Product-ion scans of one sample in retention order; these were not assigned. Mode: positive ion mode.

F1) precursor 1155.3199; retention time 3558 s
strong (>30%): 125.1625 146.0299 190.1290 347.0748 499.3071 521.3057 524.7753 537.7612 583.3485 640.0978 642.3542 919.8626

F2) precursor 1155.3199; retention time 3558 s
strong (>30%): 1120.3094

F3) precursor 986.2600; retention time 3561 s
strong (>30%): 283.0895 284.1632 341.0346 342.0265 343.1423 355.0900 356.0977 357.1812 358.1419 359.1539 371.1091 372.1563 373.1942 445.1587 446.2360 447.2812 448.1848 449.1874
medium (5-30%): 251.0589 252.0142 267.0568 268.0128 269.1111 281.0824 298.1419 299.0826 374.2080 375.4029 430.2269 431.2017 432.1886 505.2824 523.1945 564.4066 824.6295 968.1846

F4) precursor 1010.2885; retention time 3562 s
strong (>30%): 266.9814 281.0754 341.0657 355.1005 371.1023 445.0650 954.7207 991.8292 992.8846
medium (5-30%): 403.1637 429.0013 503.0798 523.4536 667.2184 727.5895 728.6045 729.5781 754.4379 789.5692 802.1315 803.2882 810.7100 811.8792 833.1532 833.7734 834.8137 847.8453 869.7744 910.6401 928.7996 933.8779 937.5267 947.5863 949.8184 980.1127 993.6683

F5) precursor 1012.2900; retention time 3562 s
strong (>30%): 955.5774 956.6304
medium (5-30%): 270.2191 281.0550 281.9547 341.1058 342.1449 343.0960 355.1013 357.0990 371.0964 372.1149 429.0547 437.1173 445.2392 446.2105 505.1616 519.3826 715.2533 770.8406 805.3180 808.7445 810.6307 824.5021 828.6312 851.7909 894.6382 900.5280 924.0232 930.7067 952.2467 953.7006 954.4086 965.9923 993.8297 994.5037

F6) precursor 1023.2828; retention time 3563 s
strong (>30%): 834.7693 860.7145 861.5927 938.6990 941.6487 948.8776 950.5487 964.7073 1004.9657 1005.8838
medium (5-30%): 290.3005 398.2700 549.1724 564.6307 566.1862 698.7170 715.6646 730.8269 731.5857 744.5470 761.6022 771.6836 785.6157 802.7395 835.6840 841.7877 862.7743 866.8606 934.6199 959.6213 966.0649 967.7848 978.5690 980.2589 991.6934 1006.8855

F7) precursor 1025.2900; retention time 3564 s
strong (>30%): 355.3891 445.7930 477.2823 503.9418 547.5745 743.5123 771.5134 818.2667 834.8848 904.6702 935.7201 940.7625 964.6987 979.4116 988.6528 1006.9166 1007.8215
medium (5-30%): 396.2398 518.2367 638.5048 645.5059 753.7227 756.6652 770.6562 787.3337 811.7218 825.9143 835.8326 837.9170 864.6779 942.7369 964.0353 965.6451 967.6057 985.8698 1003.6113

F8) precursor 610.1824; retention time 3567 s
strong (>30%): 221.0845 285.0100 355.0703
medium (5-30%): 149.0450 225.0431 239.0951 281.0515 283.2637 299.0622 344.9767 400.9854 415.0372 418.9958
weak (<5%): 167.0556 266.9993 295.1039 311.2942 359.0290

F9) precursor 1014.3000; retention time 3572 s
strong (>30%): 965.1501
medium (5-30%): 267.0194 281.0010 355.0795 429.0570 429.9943 431.2328 445.1177 503.1912 504.1462 505.1896 796.5879 979.3347 996.0944
weak (<5%): 269.0148 299.3597 341.0338 356.1028 371.1867 446.2726 447.1239 519.3563 565.4342 725.8729 834.9288 857.7861 861.5725 881.9617 897.6295 920.9718 941.9552 954.7942 956.5902 958.5740 978.5038 996.7837

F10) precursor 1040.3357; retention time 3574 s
strong (>30%): 280.9904 355.0555 429.0398 503.0812 963.2982
medium (5-30%): 266.9995 325.0023 340.9643 371.0997 414.9744 445.0818 519.1921 962.6625 977.2621 1022.1094
weak (<5%): 221.0424 249.0067 250.9100 265.0073 326.9734 369.1135 502.1689 503.7078 651.0249 725.0530

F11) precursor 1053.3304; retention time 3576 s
strong (>30%): 564.1154 638.3359 714.2993 767.0450 840.9116 953.6238 956.0165 992.7953 1010.1401 1036.2000
medium (5-30%): 300.0807 338.2562 386.3423 461.2870 463.4088 478.4350 522.1019 627.3444 633.4753 649.4246 738.2007 746.1095 774.9751 784.5587 803.2759 813.6073 816.0652 847.7914 859.7217 893.1614 904.5583 932.9082 966.1381 1007.8035 1034.9572
weak (<5%): 490.1224

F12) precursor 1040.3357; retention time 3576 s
strong (>30%): 281.1181 355.0761 429.1316 430.1063 431.0859 503.1434 504.2155 505.1820 965.2070
medium (5-30%): 223.0321 251.1377 266.9445 282.2076 283.1331 327.0159 341.0096 342.0200 343.0042 356.1618 357.0452 371.2026 373.1780 415.9525 445.0909 446.1737 447.0454 518.9714 521.1688 653.1833 669.1841 939.9988 954.9518 964.2650 979.1339 982.7782 1024.4045

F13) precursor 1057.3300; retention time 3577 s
strong (>30%): 784.6820 860.6771 958.0875 994.6527 1028.4454
medium (5-30%): 236.9936 251.0013 281.8287 342.0145 356.1205 358.1463 371.8488 399.3102 457.4259 549.1116 644.5527 663.5793 744.7460 801.8319 803.7856 811.8612 851.5798 861.7208 868.8536 904.2695 936.0856 973.0077 980.4438 984.8881 990.6989 997.6245 999.5428 1012.9069 1025.3639 1039.2546 1039.8625

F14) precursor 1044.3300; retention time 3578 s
strong (>30%): 281.1237 355.1718 430.1818 431.1417 505.1389 506.2716 967.3219 981.0764
medium (5-30%): 267.2081 283.1384 341.1068 356.1624 357.4174 359.2782 371.0950 373.1924 374.1292 417.0193 429.2097 432.1402 433.2057 445.1772 446.1512 447.2119 503.4223 504.4257 507.1107 522.1051 654.2058 762.5052 819.1521 873.9066 965.2781 966.3948 1000.8966 1027.1591

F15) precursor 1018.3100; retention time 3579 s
strong (>30%): 969.2627

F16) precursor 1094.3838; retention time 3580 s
strong (>30%): 597.4613 796.6479 833.9139 979.5966 1039.6671 1077.9780 1086.1763
medium (5-30%): 342.0471 345.2588 350.2592 519.2665 594.9464 659.6274 679.5345 689.3773 727.5823 747.5997 760.7836 763.6469 779.8053 783.6625 800.3599 807.9934 810.7240 826.7070 839.4448 925.9779 933.5560 959.8740 965.5630 993.2144 1034.7076 1037.2377 1050.8978 1051.9343 1076.7959

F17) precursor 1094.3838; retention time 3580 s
strong (>30%): 341.0433 743.6218 772.3591 784.9374 805.5228 888.5745 1075.9502 1076.8922
medium (5-30%): 349.2273 456.1312 483.3349 535.0402 565.3458 648.5679 689.2762 695.3551 742.7118 768.6351 769.6075 792.5869 840.2034 921.7386 931.3217 933.0378 936.1331 949.9307 979.8721 985.2162 989.0829 994.9198 1013.6053 1030.7980 1035.0645 1036.0525 1050.7142 1077.5750

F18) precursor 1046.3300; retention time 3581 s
strong (>30%): 283.0229 344.0584 357.2196 358.1488 359.0975 373.1716 374.1594 375.0286 430.1492 431.0276 432.1498 433.1284 447.0836 505.1532 506.1722 507.0911 508.0909 952.5090 969.3151 983.2430 1027.9644 1028.7872
medium (5-30%): 328.0375 342.9808 355.9781 371.2347 372.1316 449.2135 504.2748 627.4276 947.6459 951.4769 968.6750 987.5554 1010.0604 1011.1245

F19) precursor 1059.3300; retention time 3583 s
strong (>30%): 267.9927 356.1554 399.2366 420.1566 430.1774 431.1163 457.3459 551.4019 564.4296 665.5513 695.6082 716.5365 719.5697 751.5376 770.7792 781.7222 788.8053 791.7734 835.7076 839.7719 857.6434 870.8068 899.9692 915.9690 929.9893 1000.0571 1014.9728 1029.3840 1041.4534
medium (5-30%): 578.2596 753.3907 795.7083 819.7345 972.1472 974.6893 999.1075

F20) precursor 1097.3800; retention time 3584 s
strong (>30%): 405.2938 479.3736 698.2388 783.6250 787.7720 791.6765 872.0621 968.8708 991.7999 1037.1801 1038.5806 1080.0400
medium (5-30%): 296.0036 429.2402 563.0884 725.3662 756.6221 760.6031 775.5817 808.9399 810.7147 829.0436 834.8568 856.6138 864.8607 960.0361 961.1154 967.9517 996.4331 1007.6038 1015.8781 1032.0150 1037.9041 1060.9714 1065.5620 1067.4640

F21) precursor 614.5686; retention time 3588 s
strong (>30%): 262.2359 357.0668 359.0822 596.5713 597.5693
medium (5-30%): 250.2409 301.1783 302.1808 313.2992 355.0696 356.1370 358.0889 375.2802 376.3633 415.3139 551.5793 569.4370 579.5389 581.2186 584.6740
weak (<5%): 221.0542 264.2710 269.2042 280.3290 283.1215 284.0121 327.3326 341.3405 397.3002 429.3852 480.4241 484.4406 533.5990 554.4241 573.0427 578.8881

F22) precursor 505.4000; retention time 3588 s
strong (>30%): 149.0449 281.0513 283.0483 299.0620 301.0591 346.9743 417.0352
medium (5-30%): 147.0652 150.0436 151.0417 167.0553 169.0522 221.0843 223.0806 239.0953 282.0514 300.0624 328.9630 341.0186 343.0167 344.9755 345.9760 359.0287 360.0296 361.0263 415.0367 416.0370
weak (<5%): 95.0856 168.0548 222.0861 241.0917 326.9634 327.9654 342.0170 400.9818 404.2102

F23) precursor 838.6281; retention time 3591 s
strong (>30%): 183.9908 653.5658
medium (5-30%): 778.6488 779.6045 780.6646 791.5911
weak (<5%): 524.2665 652.6395 654.5460 756.6631 761.5400 778.0161 820.6207

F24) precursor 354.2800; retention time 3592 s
strong (>30%): 103.0795 175.0575 267.0075 337.2279
medium (5-30%): 336.4154
weak (<5%): 284.9885 309.1788 335.3175 339.0824

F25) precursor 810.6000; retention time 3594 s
strong (>30%): 751.5830
medium (5-30%): 184.0176 627.5896 750.8942
weak (<5%): 669.6520 752.3383

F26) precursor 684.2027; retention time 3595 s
strong (>30%): 149.0454 221.0852 225.0436 285.0107 341.0192 355.0716 359.0299
medium (5-30%): 167.0560 223.0645 239.0958 267.0000 281.0523 286.0109 299.0629 324.9881 342.0198 356.0722 360.0304 400.9864 418.9970 429.0904
weak (<5%): 147.0662 150.0443 207.0329 209.0122 222.0856 226.0437 227.0234 240.0961 282.0526 300.0636 342.9950 344.9776 361.0282 401.9866 475.0051

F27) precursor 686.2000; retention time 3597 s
strong (>30%): 149.0450 221.0844 225.0431 341.0182 342.0188 343.0162 355.0699 356.0710 357.0677 359.0290 360.0295 361.0263 431.0877
medium (5-30%): 151.0417 167.0556 222.0854 223.0804 226.0434 227.0395 239.0948 240.0948 241.0917 281.0518 282.0504 283.0489 285.0099 286.0103 287.0069 299.0621 301.0591 400.9843 402.9832 420.9927 429.0887 430.0898 477.0018

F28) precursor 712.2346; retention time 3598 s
strong (>30%): 266.3218 429.1304 593.1113
medium (5-30%): 221.1043 281.0404 294.3422 297.0501 338.9983 355.0971 371.1672 439.3757 445.1972 503.1494 551.6208 563.1019 587.6621 588.5605 591.9713 650.8326 653.5353 666.6313 667.5470 694.0137 695.0135 695.9042
weak (<5%): 265.3031 311.2983 344.0977 425.3612 552.7466 580.1979 594.0618 635.3351 649.0510 649.7153 669.6689

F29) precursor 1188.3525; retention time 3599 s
strong (>30%): 517.3994 611.3010 613.3442 636.1045 687.3413 774.3127 785.0973 799.9534 802.5126 848.2600 857.8309 866.8723 897.7928 952.0994 965.3318 985.6526 1037.9077 1042.6346 1050.8800 1104.8630 1129.0830 1130.1028 1135.5835 1144.8892 1154.2444 1159.2745 1171.3894
medium (5-30%): 429.1265 458.0783 481.4064 885.4938 891.8215 949.6561 956.8480 1082.9501 1127.1680

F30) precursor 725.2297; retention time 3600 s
strong (>30%): 601.5895
medium (5-30%): 364.3544 365.2303 386.3337 579.6764 600.4828 602.4537 605.5776 627.6289 666.5260 679.6785 680.6212 681.4681 682.5244 707.0129 707.8043
weak (<5%): 361.3606 362.2750 623.4749 624.4506 639.6809 667.2931

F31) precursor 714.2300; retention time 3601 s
strong (>30%): 309.2245 311.1949 431.0602 526.4912 595.2242 667.9784 669.1993 696.0358 697.4778
medium (5-30%): 184.2120 208.1681 266.3196 281.1735 282.1843 283.2233 325.1302 335.1993 341.1095 371.0530 429.0211 431.8713 439.2070 440.3632 445.2538 447.1572 451.3468 454.5563 505.1794 580.3060 625.7736 653.5133 655.5018 658.4388 666.5544 678.6466 696.7124

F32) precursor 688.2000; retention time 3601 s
strong (>30%): 149.0450 221.0845 343.0160 357.0680 359.0329 360.0294 361.0266 362.0263 363.0240 431.0876
medium (5-30%): 150.0437 151.0418 222.0853 223.0805 225.0436 226.0436 227.0393 239.0953 240.0955 241.0914 283.0487 285.0099 286.0103 287.0068 299.0627 301.0591 341.0186 342.0188 344.0166 345.0145 355.0698 356.0707 358.0684 402.9821 432.0876 433.0853

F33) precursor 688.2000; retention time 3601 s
strong (>30%): 431.1285 432.1136 433.1137
medium (5-30%): 342.0299 343.0191 344.0790 345.0369 355.0884 356.0882 357.0842 358.0757 359.0846 429.1034 430.1223
weak (<5%): 221.0661 223.0835 283.0664 341.0581 449.1024 655.2620 671.1340

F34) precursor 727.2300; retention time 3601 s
strong (>30%): 602.7260 629.4996 683.5082 684.4905
medium (5-30%): 321.2544 364.4139 365.3181 366.2355 390.2895 414.2989 415.2256 465.4611 586.5791 603.6150 607.5294 626.5143 667.4651 668.5940 682.6146 708.9409 710.9312
weak (<5%): 281.1196 315.2828 387.2990 443.2691 454.2667 467.3332 498.2877 541.5070 543.6102 581.7080 624.3807 630.1368 637.1188 691.6230 709.7802

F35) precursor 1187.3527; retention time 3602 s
strong (>30%): 355.1247 429.1749 489.0899 628.0529 689.5626 692.5540 740.6558 741.6630 759.6359 784.7211 824.4238 861.7888 862.8124 887.7130 909.8781 921.0729 927.9680 984.6624 1016.2980 1029.7162 1048.6591 1055.0994 1091.6606 1100.0868 1103.5164 1106.7896 1128.9608 1153.4958 1170.1528 1171.3246
medium (5-30%): 340.7870 385.0368 786.0488 796.6467 809.8040 1052.6993

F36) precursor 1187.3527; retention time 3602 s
strong (>30%): 401.0991 475.4041 620.5276 686.2239 723.5912 810.8486 811.8090 827.6368 833.6603 846.0975 870.9216 878.7412 879.6118 882.9292 885.7052 909.0674 964.5665 983.3533 992.3215 1041.0045 1104.9952 1110.3271 1112.9583 1123.2947 1124.0931 1125.1187 1128.1328 1143.2585 1151.5728 1152.6871 1169.1396 1170.1893
medium (5-30%): 577.3535 621.3812 873.4973 970.0017

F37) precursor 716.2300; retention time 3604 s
strong (>30%): 283.2029 284.1519 309.2540 327.1726 339.2974 364.2465 378.2315 431.1266 432.1029 575.4679 597.1663 609.2603 627.1939 697.8964 698.5995 699.3695
medium (5-30%): 282.0137 285.1852 310.2654 312.1536 325.1588 342.4005 355.1814 371.3457 373.0710 399.0602 415.9710 429.0122 476.2717 601.6538 653.4519 654.9565 669.1725 679.6855 681.2258 700.0323

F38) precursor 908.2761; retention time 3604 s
strong (>30%): 285.0099 299.0623 305.9810 355.0704 359.0289
medium (5-30%): 104.1072 146.9824 149.0450 223.0632 225.0436 281.0518 303.9873 341.0188 415.0403 429.0889 686.1996
weak (<5%): 105.1186 167.0552 173.0427 237.0776 239.0943 266.9999 269.1007 283.0179 306.9818 356.0769 357.0734 397.8688 415.7002 417.0211 417.1252 425.8373 443.2847 504.6753 738.8927 826.5588

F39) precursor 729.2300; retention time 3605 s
strong (>30%): 365.3389 390.2448 391.2184 669.4183 670.4670 710.6664 711.6371
medium (5-30%): 184.0049 335.1850 337.3583 338.2956 339.3516 355.0954 356.0487 364.3059 366.3888 371.0854 372.0523 393.2972 415.2288 429.1359 430.1136 447.3545 448.3596 483.2991 489.7027 545.4443 546.5281 588.6576 605.4196 609.7059 630.6479 631.6432 641.6882 671.7067 685.5352

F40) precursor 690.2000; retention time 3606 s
strong (>30%): 149.0450 151.0418 223.0807 227.0394 343.0156 344.0163 345.0132 357.0678 358.0687 359.0648 361.0270 362.0269 363.0239 364.0239 433.0855
medium (5-30%): 150.0439 221.0843 222.0843 225.0436 226.0437 228.0384 239.0957 241.0914 283.0475 287.0064 289.0046 301.0591 342.0192 346.0148 356.0714 360.0348 365.0230 431.0865 432.0875 434.0858 435.0809

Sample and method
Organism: Mus musculus
Instrument: LTQ Orbitrap Velos
Sample: material: lung; treatment: mock infection (PBS); method: lipidomics LC-MS/MS positive mode, LTQ Orbitrap Velos; time: 2 days
Study: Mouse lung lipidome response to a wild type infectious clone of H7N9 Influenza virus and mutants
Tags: omics, lipidomics, H7N9
MassIVE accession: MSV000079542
